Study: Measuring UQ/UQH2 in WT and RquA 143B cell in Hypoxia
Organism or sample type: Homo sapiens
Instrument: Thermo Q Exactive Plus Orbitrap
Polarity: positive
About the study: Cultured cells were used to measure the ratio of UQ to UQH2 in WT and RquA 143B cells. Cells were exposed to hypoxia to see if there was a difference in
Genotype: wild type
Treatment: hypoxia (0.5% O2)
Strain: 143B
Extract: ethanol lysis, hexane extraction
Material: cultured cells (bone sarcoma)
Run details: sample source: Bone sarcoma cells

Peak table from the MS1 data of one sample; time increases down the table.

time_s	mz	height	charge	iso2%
109	858.508	5.5e4	-	-
109	783.069	3.9e4	-	-
109	876.563	1.1e5	1	-
109	889.563	3.8e4	-	-
110	848.538	5.0e4	-	-
110	805.556	3.9e4	-	-
110	801.646	1.2e5	-	-
110	803.634	4.0e4	-	-
110	844.542	5.3e4	-	-
110	751.550	4.3e4	-	-
110	738.550	5.2e4	-	-
111	826.657	3.8e4	-	-
111	866.673	5.2e4	1	-
111	901.520	3.6e4	-	-
111	989.820	1.1e5	1	38
111	848.675	7.5e4	-	-
111	786.368	8.4e4	-	-
111	647.458	1.3e5	1	-
111	631.626	9.0e4	-	-
111	601.521	6.4e4	-	-
111	680.482	8.8e4	-	-
111	788.055	5.1e4	-	-
111	902.555	3.9e4	-	-
112	681.494	6.8e4	-	-
112	828.554	5.2e4	-	-
112	849.661	4.2e4	-	-
112	761.479	1.7e5	-	-
112	888.550	4.5e4	-	-
112	755.568	6.6e4	-	-
112	738.539	6.5e4	-	-
112	708.556	5.7e4	-	-
112	856.579	5.5e4	-	-
112	741.555	5.8e4	-	-
112	751.551	4.4e4	-	-
113	630.631	7.6e4	-	-
113	848.651	6.2e4	-	-
113	831.566	3.6e4	-	-
113	846.529	5.4e4	-	-
113	863.668	3.7e4	-	-
113	842.726	8.0e4	-	-
113	765.569	8.5e4	-	-
113	835.627	5.8e4	-	-
113	801.053	5.6e4	-	-
113	870.546	4.3e4	-	-
113	865.652	4.2e4	-	-
113	665.533	6.1e4	-	-
113	786.368	8.3e4	-	-
114	830.565	6.8e4	-	-
114	773.068	4.8e4	-	-
114	803.646	3.8e4	-	-
114	765.585	6.6e4	-	-
114	738.553	5.9e4	-	-
114	665.540	5.2e4	-	-
114	805.554	4.9e4	-	-
114	630.632	7.0e4	-	-
114	828.548	6.1e4	-	-
114	647.457	1.3e5	1	-
114	849.682	4.6e4	-	-
114	887.544	7.4e4	-	-
115	889.558	4.7e4	-	-
115	782.059	4.2e4	-	-
115	659.485	4.0e4	2	-
115	868.496	3.7e4	-	-
115	827.700	4.7e4	-	-
115	888.517	5.5e4	-	-
115	861.499	9.6e4	-	-
115	765.569	7.5e4	-	-
115	864.512	4.0e4	-	-
115	846.527	4.4e4	1	-
115	877.549	3.8e4	-	-
115	805.565	3.8e4	-	-
115	865.653	3.8e4	-	-
115	886.518	8.5e4	-	-
116	724.528	5.4e4	-	-
116	863.493	5.3e4	-	-
116	854.556	4.0e4	-	-
116	786.065	3.7e4	-	-
116	848.652	6.6e4	-	-
116	804.557	5.6e4	-	-
116	750.528	4.9e4	-	-
116	776.052	3.6e4	-	-
116	775.029	4.0e4	-	-
116	630.623	4.0e4	-	-
116	741.555	5.5e4	-	-
116	785.066	3.7e4	-	-
116	802.665	9.1e4	-	-
116	888.530	6.2e4	-	-
116	845.534	6.1e4	-	-
116	664.447	7.3e4	-	-
116	849.655	3.6e4	-	-
117	637.478	3.9e4	-	-
117	856.590	5.9e4	-	-
117	872.542	4.3e4	-	-
117	786.067	3.9e4	-	-
117	853.488	3.8e4	-	-
117	610.592	9.4e4	-	-
117	850.524	5.4e4	-	-
117	852.500	4.3e4	-	-
117	889.539	5.4e4	-	-
117	863.513	4.5e4	-	-
